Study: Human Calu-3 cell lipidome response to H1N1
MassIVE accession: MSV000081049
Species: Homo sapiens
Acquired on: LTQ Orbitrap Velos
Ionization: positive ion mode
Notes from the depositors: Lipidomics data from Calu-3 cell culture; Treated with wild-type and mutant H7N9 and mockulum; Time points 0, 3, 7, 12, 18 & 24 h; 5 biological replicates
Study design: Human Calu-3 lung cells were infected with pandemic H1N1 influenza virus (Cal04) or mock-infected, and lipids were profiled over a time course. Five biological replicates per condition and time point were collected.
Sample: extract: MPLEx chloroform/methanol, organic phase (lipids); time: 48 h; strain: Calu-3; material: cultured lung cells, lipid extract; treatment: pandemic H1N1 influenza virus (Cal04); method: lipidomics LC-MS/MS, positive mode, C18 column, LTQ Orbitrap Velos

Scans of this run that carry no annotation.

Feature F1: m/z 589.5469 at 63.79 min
m/z (Th)	abundance
135.0878	9
149.0754	15
163.1597	10
165.1149	8
179.1852	10
193.1321	8
205.2481	8
207.1820	11
221.1754	11
233.1230	9
247.1381	8
265.2262	26
289.2399	54
290.2962	12
307.3111	100
323.3017	12
571.5441	36
572.6415	21

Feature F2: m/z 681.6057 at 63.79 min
m/z (Th)	abundance
341.4078	7
381.3073	4
395.4610	13
443.4083	6
493.4850	4
515.1776	4
535.6340	7
537.7244	10
538.5922	5
563.6000	5
583.8248	5
621.5285	6
623.5032	7
625.2781	7
645.6278	14
663.6940	100
664.5579	22
665.7205	5

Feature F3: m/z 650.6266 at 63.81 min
m/z (Th)	abundance
97.0997	5
109.0998	4
254.8471	3
264.2642	9
265.2694	6
266.2830	8
282.2744	4
284.2909	14
339.2859	4
384.3796	4
395.8678	3
473.1299	3
478.6996	3
498.2519	3
520.3181	3
525.6974	3
632.6211	11
650.6348	100

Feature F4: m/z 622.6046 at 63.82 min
m/z (Th)	abundance
232.2148	9
252.0975	8
267.2899	9
279.2158	9
300.3232	6
336.1219	7
433.2778	9
462.4941	8
471.3983	8
484.4550	8
564.4832	20
565.3579	9
566.3665	23
587.6442	12
592.6039	8
604.7053	100
605.7011	8
606.3307	7

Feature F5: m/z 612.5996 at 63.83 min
m/z (Th)	abundance
247.2800	1
264.2543	100
265.0412	2
355.1339	1
357.0699	1
366.3811	6
595.5807	2

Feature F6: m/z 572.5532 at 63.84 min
m/z (Th)	abundance
149.0851	13
323.3383	22
331.3343	53
364.3997	30
446.2851	26
471.6907	73
511.6907	100
526.4020	72
539.5312	22
554.4606	90
555.7018	91
556.9644	28
570.2580	62

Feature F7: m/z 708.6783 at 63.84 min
m/z (Th)	abundance
91.9256	6
101.9121	5
146.9786	8
184.0702	100
185.0744	21
186.0750	9
197.8188	4
206.0508	4
207.1381	6
289.9408	4
425.7174	5
495.2572	23
529.1913	5
551.3185	20
667.2046	5

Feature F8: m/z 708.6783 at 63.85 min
m/z (Th)	abundance
184.0470	24
185.0417	13
397.4466	7
523.2845	13
563.4331	11
567.7002	18
579.3619	8
581.4280	21
582.5310	10
584.5676	10
585.6984	8
647.6781	7
663.5912	100
667.3228	40
668.8414	8
686.6199	6
690.7826	83
691.5305	60

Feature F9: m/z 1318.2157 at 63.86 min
m/z (Th)	abundance
342.3468	8
670.7299	99
796.7705	22
890.3022	9
932.3979	8
980.6227	18
1047.6667	12
1097.1650	13
1106.3831	9
1130.9841	9
1146.3346	12
1151.9738	14
1274.9125	17
1276.3107	16
1281.3053	8
1300.2104	40
1301.4421	9
1318.1971	100

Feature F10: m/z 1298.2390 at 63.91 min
m/z (Th)	abundance
546.4562	31
734.0558	32
797.8108	34
845.6831	58
877.8297	47
904.2277	32
909.5249	30
959.7959	36
1025.6278	41
1028.8573	43
1160.8083	36
1168.1036	78
1214.6698	34
1235.7906	38
1253.1598	50
1254.1383	94
1280.0323	100
1281.0205	29

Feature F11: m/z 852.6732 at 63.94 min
m/z (Th)	abundance
184.0501	69
485.3466	7
518.5298	6
533.9485	7
571.3807	38
669.6998	19
690.7533	8
711.7511	28
729.5619	17
743.9163	8
765.6056	11
793.7465	100
794.5659	9
797.6086	7
804.8590	9
809.7467	15
834.9763	22
837.1770	11

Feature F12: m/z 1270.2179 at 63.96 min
m/z (Th)	abundance
514.1125	31
577.7679	46
796.5927	39
808.6003	45
910.6265	55
1010.9331	41
1020.7244	31
1144.4299	51
1149.7812	31
1161.7672	32
1162.8817	36
1174.4423	93
1210.0736	71
1226.6810	51
1244.1866	83
1252.0875	100
1252.8950	79
1254.5756	34

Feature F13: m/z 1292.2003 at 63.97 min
m/z (Th)	abundance
309.3505	8
627.9310	17
644.6172	31
670.6550	100
853.6587	7
918.8153	14
1009.0715	10
1088.6528	6
1155.8179	9
1157.1075	10
1176.9078	8
1189.9635	6
1197.9949	9
1215.0831	11
1231.7333	11
1234.0829	13
1274.0575	38
1275.1776	9

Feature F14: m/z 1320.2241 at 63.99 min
m/z (Th)	abundance
441.1174	66
582.7712	53
670.6390	59
671.6903	66
672.7994	80
704.3896	59
709.2910	54
928.8783	57
957.3276	57
994.7405	65
1008.5696	52
1070.0796	69
1231.7576	61
1240.1733	69
1269.8378	74
1276.8383	76
1292.0770	59
1302.3864	100

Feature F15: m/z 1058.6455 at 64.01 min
m/z (Th)	abundance
283.2988	27
431.3308	21
474.4641	21
477.3728	51
620.9734	24
622.3186	24
716.8654	20
749.5120	24
751.6852	34
804.9036	33
913.9817	45
998.9313	54
999.6823	25
1001.2148	25
1002.7710	70
1013.8069	38
1040.8076	100
1041.8033	30

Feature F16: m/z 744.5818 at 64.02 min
m/z (Th)	abundance
184.0107	100
364.2602	1
378.2020	3
392.3766	2
406.3459	3
474.3898	1
480.5359	2
504.3619	7
603.6036	40
604.7988	1
683.7245	1
684.5909	13
685.6318	6
725.6926	3
726.6259	7
727.5760	2

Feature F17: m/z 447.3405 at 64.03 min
m/z (Th)	abundance
149.0211	100
167.0316	4
181.7883	3
337.1585	3
349.3605	25
444.8006	3

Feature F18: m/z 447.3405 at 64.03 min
m/z (Th)	abundance
97.0800	7
140.0149	6
195.1359	4
289.2411	13
305.3640	9
306.1611	5
314.2881	8
315.2855	14
348.3879	21
349.3721	100
350.4278	75
351.1076	17
390.1751	10
429.6568	9
431.0413	6
436.1459	26
438.6660	21

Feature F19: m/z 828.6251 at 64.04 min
m/z (Th)	abundance
184.0784	96
185.0740	24
186.0600	6
442.2711	5
546.5426	3
575.4785	4
576.6751	7
687.7932	100
688.8657	3
704.5176	3
768.4302	4
769.6438	18
780.7340	3
785.9215	5
798.3389	5
810.0524	4
810.7692	12
811.5055	3

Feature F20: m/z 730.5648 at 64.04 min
m/z (Th)	abundance
93.0686	6
95.0842	17
97.0998	13
107.0839	5
109.0997	12
111.1151	6
121.0994	15
123.1151	5
135.1148	13
149.1302	7
184.0703	31
247.2386	5
265.2484	6
266.2801	7
294.3112	25
339.2841	100
367.3151	26
392.2865	16

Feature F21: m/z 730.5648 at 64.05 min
m/z (Th)	abundance
184.0089	2
339.2709	23
364.2696	23
367.3464	6
390.3638	1
391.3067	2
392.2945	100
393.1428	2
589.6127	4
711.7004	1
712.6721	20
713.5996	1

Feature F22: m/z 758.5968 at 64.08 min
m/z (Th)	abundance
184.0256	10
266.3175	2
281.0414	3
294.3346	1
339.2928	12
364.2783	80
364.9304	2
367.3156	26
390.2895	4
392.3042	100
393.1344	2
395.3460	33
420.3203	64
446.3357	3
448.3292	3
503.1608	4
617.6205	7
740.6237	35

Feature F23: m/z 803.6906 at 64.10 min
m/z (Th)	abundance
183.9983	100
185.1015	13
291.3652	13
425.4271	12
435.7173	9
510.5785	6
517.9104	11
519.4956	11
539.6141	8
547.4448	19
579.7695	16
662.6594	34
663.8180	7
691.3750	7
747.5837	9
761.6716	9
773.5524	10
785.7734	43

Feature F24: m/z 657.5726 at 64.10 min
m/z (Th)	abundance
95.0842	11
109.0996	8
121.0993	9
131.0837	8
135.1147	7
159.1143	9
173.1297	9
187.1449	8
201.1605	22
215.1759	20
264.2643	17
265.2678	9
290.2798	9
295.2375	20
313.2478	100
331.2581	10
387.2837	23
657.5698	53

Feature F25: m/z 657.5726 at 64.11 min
m/z (Th)	abundance
201.1433	4
215.0951	6
264.2259	6
265.2624	5
295.2161	14
297.2230	3
313.2087	43
331.3244	4
369.2878	4
387.2697	61
389.2979	65
405.3233	3
565.6107	5
583.5740	4
601.5865	3
638.8163	11
639.6360	100
640.2547	3

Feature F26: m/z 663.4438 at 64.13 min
m/z (Th)	abundance
551.3729	14
607.4269	100
644.6747	4
645.6873	5

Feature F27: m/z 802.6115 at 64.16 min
m/z (Th)	abundance
184.0258	100
185.0891	14
186.0953	9
432.3529	2
520.8925	3
526.4668	2
539.5635	2
545.4176	2
603.6875	2
661.7314	64
662.4709	2
726.6267	3
742.7390	2
743.5211	2
759.4789	6
775.6769	2
784.8080	4
785.5028	2

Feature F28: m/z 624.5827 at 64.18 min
m/z (Th)	abundance
283.3332	1
284.3243	3
297.2900	3
311.3435	1
338.2465	1
339.3627	2
437.2575	1
511.4713	1
564.5042	2
568.4194	4
579.0745	1
579.7104	2
580.4540	1
588.9421	3
589.5705	18
606.7120	100
607.6150	20
608.3368	2

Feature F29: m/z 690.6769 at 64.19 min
m/z (Th)	abundance
183.9792	35
265.2296	5
266.2921	3
352.3560	3
453.2809	4
549.4529	5
565.3554	37
579.4335	19
616.9438	4
631.5966	3
632.6620	10
654.6361	3
655.5446	5
672.0508	3
672.6799	13
673.5313	28
674.4069	2
690.6747	100

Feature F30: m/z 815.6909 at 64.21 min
m/z (Th)	abundance
183.9926	100
185.0043	13
757.5731	2
798.7350	19

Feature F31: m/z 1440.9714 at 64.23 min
m/z (Th)	abundance
694.5134	35
704.2676	26
720.6074	32
721.4358	27
799.8057	31
815.6729	28
822.7671	29
869.5104	45
877.4548	30
1062.4132	30
1095.5199	33
1159.6697	31
1299.8130	81
1396.1152	31
1406.1774	36
1422.3513	100
1423.2877	53
1425.4954	28

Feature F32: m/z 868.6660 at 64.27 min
m/z (Th)	abundance
184.0272	100
184.9809	8
464.3864	20
490.3840	6
532.0109	6
542.5155	8
616.8802	5
661.6561	11
685.6486	9
745.6260	8
770.6022	9
781.7734	20
809.7354	31
810.9412	6
824.9238	8
825.6489	28
849.9669	7
850.5804	8

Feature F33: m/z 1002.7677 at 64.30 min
m/z (Th)	abundance
278.3270	3
390.1473	3
425.9029	4
574.4310	4
660.7361	32
678.8809	7
693.6016	4
699.3799	3
840.6133	4
843.9446	3
863.7135	3
869.6606	4
879.4728	4
939.0751	4
942.6833	5
943.5616	3
984.8069	100
985.7839	12

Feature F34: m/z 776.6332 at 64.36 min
m/z (Th)	abundance
183.9926	100
184.9731	25
185.9943	11
385.2920	1
390.2229	1
392.3696	3
591.5540	16
635.6435	8
652.7421	5
733.7114	2
758.6478	2

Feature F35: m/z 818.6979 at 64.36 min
m/z (Th)	abundance
104.1056	1
124.9980	3
184.0704	100
185.0740	28
186.0747	17
187.0784	1

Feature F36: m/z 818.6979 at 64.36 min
m/z (Th)	abundance
184.0000	100
184.9909	32
186.0070	21
187.0774	3
464.4956	1
492.5223	1
610.8256	1
633.1060	2
633.7329	13
635.6394	1
695.6865	1
720.4677	1
759.6350	26
763.0939	1
775.6692	3
800.7966	29
810.0337	1
818.6914	28

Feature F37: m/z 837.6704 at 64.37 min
m/z (Th)	abundance
146.9796	18
184.0704	36
207.9951	1
292.2959	1
615.6182	2
633.6335	2
654.6044	13
655.6096	100
778.5948	4
779.6006	43

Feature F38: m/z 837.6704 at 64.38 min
m/z (Th)	abundance
184.1319	2
655.7326	3
658.7653	16
660.7200	1
676.9043	5
778.7623	8
779.7380	100
780.8062	3

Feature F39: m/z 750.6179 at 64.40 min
m/z (Th)	abundance
184.0106	100
185.0044	24
186.0964	6
387.3524	4
390.3860	3
512.4874	1
567.5649	1
605.6876	2
609.6434	2
626.7477	2
627.6904	3
690.1663	3
692.9485	4
707.6082	8
722.4115	1
732.5715	6
733.6387	1
740.5938	1

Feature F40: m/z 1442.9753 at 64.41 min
m/z (Th)	abundance
642.5490	46
709.4179	52
721.9375	31
733.7849	48
748.8710	31
796.8231	42
801.0205	32
808.1017	32
816.5261	29
820.7501	28
839.7200	32
1052.9512	36
1082.8723	64
1139.0831	56
1213.9591	28
1382.1759	49
1410.3373	32
1424.8885	100

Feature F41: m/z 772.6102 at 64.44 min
m/z (Th)	abundance
184.0395	100
378.2816	2
486.3310	1
508.5279	2
532.6074	1
544.5181	2
567.5798	2
570.2863	3
578.0538	2
712.5427	4
713.6729	9
729.5925	4
730.2744	1
754.7518	5

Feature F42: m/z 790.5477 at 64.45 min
m/z (Th)	abundance
166.0416	12
184.0659	65
186.1467	18
350.3347	97
389.3839	13
488.2468	21
605.7540	55
621.3163	23
644.7977	40
666.8033	100
731.5861	33
766.6588	90
771.8751	46
772.5352	32

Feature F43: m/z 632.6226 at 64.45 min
m/z (Th)	abundance
95.0844	13
97.1000	7
109.0999	9
111.1155	3
123.1153	4
135.1151	2
254.2808	2
263.2528	2
266.2806	32
267.2840	4
284.2909	35
285.2943	5
349.3420	2
366.3685	3
390.3679	3
614.6151	17
615.6192	7
632.6248	100

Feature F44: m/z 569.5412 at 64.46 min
m/z (Th)	abundance
144.0119	4
186.0854	2
303.8469	10
331.2581	11
339.2858	3
383.2782	10
471.9963	6
513.5167	4
545.2449	8
551.4496	9
569.5475	100

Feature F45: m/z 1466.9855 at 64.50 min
m/z (Th)	abundance
718.7427	44
720.6860	100
746.6967	96
747.8259	56
749.2166	71
778.6313	58
784.6656	38
841.7457	45
851.8993	63
891.7002	45
895.4940	39
945.2334	38
1060.9554	44
1124.7397	66
1273.0729	97
1409.3103	46
1432.2456	37
1448.9059	43

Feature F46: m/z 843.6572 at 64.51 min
m/z (Th)	abundance
184.0673	100
185.1350	48
311.2154	8
477.5409	6
505.4368	22
517.5407	17
523.5226	9
579.6310	8
604.7675	6
660.7061	18
694.6852	14
745.6931	4
756.7666	13
784.5320	11
788.4586	11
799.7753	14
807.9719	24
826.1250	12

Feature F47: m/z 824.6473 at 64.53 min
m/z (Th)	abundance
184.0197	50
185.0928	4
641.9261	2
644.7923	9
651.8367	2
661.8138	5
662.8462	5
670.7068	2
683.7300	30
701.6108	2
764.7483	7
765.6792	100
766.6321	2
781.6707	67
782.5978	5
807.0026	4
807.7308	2
816.1710	2

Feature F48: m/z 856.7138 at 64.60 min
m/z (Th)	abundance
184.0548	50
187.1042	4
293.0596	3
490.3302	5
508.2810	5
537.8555	4
715.8402	5
765.4186	3
771.6343	5
797.7427	7
813.6558	7
814.7334	11
818.0643	6
822.8831	4
825.3018	4
838.6331	100
839.5831	18
847.2838	6

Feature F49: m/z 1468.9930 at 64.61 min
m/z (Th)	abundance
692.5382	23
720.7281	38
748.7795	100
749.8522	27
795.5164	32
851.6923	26
869.4639	31
870.5520	35
871.5914	41
877.7373	39
878.5421	53
895.5253	29
903.8474	21
1083.9917	21
1410.3672	24
1439.2279	26
1450.3890	85
1451.0890	25

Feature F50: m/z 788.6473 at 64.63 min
m/z (Th)	abundance
184.0692	100
483.4515	11
505.2270	1
549.6006	3
571.3517	3
603.6296	7
664.7683	8
665.8223	5
676.5785	4
728.8684	4
730.6072	3
760.5482	6
762.4886	2
763.6066	10
770.7898	10

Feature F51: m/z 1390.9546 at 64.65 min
m/z (Th)	abundance
392.2940	38
529.5782	37
768.6904	49
774.8245	37
838.6769	72
923.1217	49
1055.6691	51
1237.6257	88
1246.2179	36
1267.0042	66
1273.3267	57
1331.5233	100
1346.0525	49
1347.6599	100
1355.4823	84
1358.5663	43
1372.4886	90
1373.3752	51

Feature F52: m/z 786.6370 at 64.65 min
m/z (Th)	abundance
184.0624	100
208.0939	2
274.2630	4
412.0561	3
489.2026	3
501.4410	3
503.2904	3
504.4324	5
505.7410	2
546.4137	7
630.6066	5
662.6349	4
675.3246	3
731.4486	6
743.3917	4
753.2529	10
768.7473	13
781.8102	3

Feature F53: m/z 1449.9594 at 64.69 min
m/z (Th)	abundance
573.7531	28
574.6460	41
575.5490	63
603.5154	27
769.7720	31
787.5446	32
847.5598	61
848.6643	38
849.5129	77
857.4949	38
873.6165	34
875.5142	100
876.5551	71
1372.3705	37
1390.1921	41
1391.3245	23
1431.1797	33
1432.0770	53

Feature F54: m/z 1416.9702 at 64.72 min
m/z (Th)	abundance
772.4797	24
809.6544	20
855.7179	29
897.7039	19
912.6233	20
1101.1173	19
1106.8735	22
1149.8340	24
1168.2954	18
1186.1545	22
1254.7559	57
1257.0018	21
1357.2007	98
1359.1434	44
1360.9822	19
1373.1702	21
1384.6410	19
1398.7887	100

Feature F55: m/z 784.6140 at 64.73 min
m/z (Th)	abundance
181.1758	7
184.0737	42
309.3490	5
448.3745	7
459.2895	5
472.3924	7
487.1595	11
488.3545	27
489.1122	5
492.4579	5
522.6366	4
570.4187	5
601.5844	6
603.8016	5
725.6082	100
766.8051	39
768.0416	5
776.2609	18

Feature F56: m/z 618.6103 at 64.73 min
m/z (Th)	abundance
95.0843	1
121.0994	1
250.2495	2
252.2650	23
264.2646	100
278.2802	4
282.2749	21
296.2905	1
354.3677	3
600.5997	2
618.6080	3

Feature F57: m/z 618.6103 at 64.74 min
m/z (Th)	abundance
250.2154	1
252.2435	5
264.2719	66
265.0991	1
278.2645	3
282.2284	6
354.3742	5
396.3877	1
588.6409	14
600.6379	100
601.3037	3

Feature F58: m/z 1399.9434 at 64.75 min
m/z (Th)	abundance
523.7218	50
708.7022	56
796.4414	41
798.5563	76
822.0380	43
823.4727	48
824.6207	48
832.6108	38
850.7168	38
851.6002	74
852.6223	100
1191.9646	41
1228.9596	52
1291.6487	52
1327.9963	36
1353.2177	34
1377.8109	62
1383.0010	34

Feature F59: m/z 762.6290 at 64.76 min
m/z (Th)	abundance
184.0925	100
185.0149	23
211.1100	7
297.1021	7
354.2639	8
525.7051	7
534.3215	9
579.6376	7
590.5304	7
610.0536	11
616.6552	13
617.5926	14
618.2064	9
638.8896	16
639.7218	29
704.8541	20
728.4700	9
744.5367	28

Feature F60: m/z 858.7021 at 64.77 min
m/z (Th)	abundance
184.0453	100
185.0420	10
496.5813	20
508.2935	12
528.5013	21
557.3033	14
604.4155	16
674.1246	11
696.1287	9
735.8372	12
798.6212	9
800.9758	10
815.5074	37
816.5182	9
823.9728	17
837.6926	10
840.7433	48
841.7515	13

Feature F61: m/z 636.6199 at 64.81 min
m/z (Th)	abundance
286.1495	9
309.2745	18
319.3612	8
334.3074	5
385.2055	7
395.3881	5
413.1370	6
469.4876	11
525.4203	6
558.0148	6
561.8306	11
578.4163	30
581.2738	100
591.3480	10
593.8414	6
595.3798	9
618.5423	89
619.5910	63

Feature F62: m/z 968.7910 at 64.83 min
m/z (Th)	abundance
386.3355	16
555.5049	16
558.5485	18
603.8810	17
641.3770	16
825.7960	16
884.6486	16
906.9246	26
908.4816	62
909.2863	23
910.9938	16
922.9568	23
925.2343	22
926.1570	24
950.1378	59
950.8246	100
951.7013	22
960.2910	23

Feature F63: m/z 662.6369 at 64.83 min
m/z (Th)	abundance
95.0842	100
96.0877	16
97.0998	57
98.1033	10
109.0996	66
110.1035	14
111.1149	29
112.1185	11
121.0995	46
123.1148	25
135.1148	38
137.1302	14
149.1295	19
184.0699	15
247.2387	11
264.2639	10
265.2470	9
635.9289	9

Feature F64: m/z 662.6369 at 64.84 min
m/z (Th)	abundance
247.2829	12
248.2662	13
265.2292	48
266.2458	41
305.3554	7
321.3037	20
322.3557	25
323.3102	12
324.3020	12
426.4398	12
551.3857	7
588.5775	24
602.5638	8
604.0921	15
606.6271	18
607.5083	45
644.6570	100
645.5961	9

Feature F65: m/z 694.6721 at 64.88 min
m/z (Th)	abundance
95.0827	3
95.0985	3
97.1002	3
109.0990	4
184.0703	100
185.0739	27
186.0746	14
207.9642	3
227.9810	3
291.8011	3
309.2735	13
311.2891	17
320.9098	3
367.2777	12
395.3111	13
561.4807	3
609.0087	3
676.6514	10

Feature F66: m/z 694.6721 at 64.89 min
m/z (Th)	abundance
184.0591	39
185.0513	12
186.1846	7
303.2854	6
309.3121	21
311.3031	45
395.4217	29
423.4871	8
437.4944	9
439.5284	6
508.5208	7
598.9362	6
636.6237	18
658.5434	11
676.7151	100
677.7513	47
678.7021	8
685.8829	6

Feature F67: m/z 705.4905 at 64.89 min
m/z (Th)	abundance
184.0704	46
185.0737	3
313.2691	1
314.2724	1
327.0731	22
453.2118	61
579.3508	100
705.4901	80

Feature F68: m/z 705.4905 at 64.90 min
m/z (Th)	abundance
184.0314	2
453.2318	10
579.4035	100
580.3608	4

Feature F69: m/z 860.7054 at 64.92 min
m/z (Th)	abundance
184.0344	30
474.3593	12
531.3030	15
544.0577	30
568.3586	17
577.4896	21
604.6224	18
627.8006	14
800.6096	21
801.6937	100
810.2026	15
817.6593	50
824.0714	22
830.8281	12
840.5620	13
842.2018	32
842.9235	23
843.7505	25

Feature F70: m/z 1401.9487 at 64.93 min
m/z (Th)	abundance
510.5540	26
576.4895	37
668.3497	28
801.4452	33
824.5823	29
849.1417	61
939.8721	31
1021.8591	34
1024.0277	47
1098.6183	55
1144.9337	40
1264.1165	34
1335.4923	34
1343.0457	55
1371.0801	40
1379.4429	35
1383.3344	100
1384.2136	69

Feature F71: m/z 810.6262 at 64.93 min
m/z (Th)	abundance
95.0843	4
120.9640	4
146.9795	39
184.0703	100
185.0743	4
207.9948	24
252.2649	5
264.2643	27
337.2685	12
363.2839	12
391.3143	5
419.3442	4
603.5236	6
605.5070	4
605.5887	13
627.5052	10
627.5930	6
751.5530	30

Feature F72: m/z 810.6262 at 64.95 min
m/z (Th)	abundance
264.2251	5
363.4429	6
391.3493	3
392.4250	8
420.3755	9
448.3452	26
474.4489	24
627.6904	4
630.7578	64
632.6638	7
648.7834	28
649.5075	4
669.7301	4
681.7717	3
750.8738	8
751.6144	100
767.7510	3
792.7964	20

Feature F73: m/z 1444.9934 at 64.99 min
m/z (Th)	abundance
843.4331	38
844.5952	29
851.5447	57
852.5938	61
853.5337	87
854.4684	39
869.6631	66
870.5845	63
871.5247	100
872.4766	19
880.6504	64
881.7014	19
895.4479	19
897.5818	37
898.5519	51
1190.7755	22
1426.2540	22
1427.7400	22

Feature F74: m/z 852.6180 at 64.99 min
m/z (Th)	abundance
184.0617	100
185.1338	2
436.5273	2
558.3562	3
565.3752	2
643.6830	4
647.6462	3
669.5947	8
711.7089	54
754.5475	4
792.6481	18
793.6738	63
794.7343	5
808.5494	7
809.7078	13
824.6804	2
834.7360	4
843.2623	6
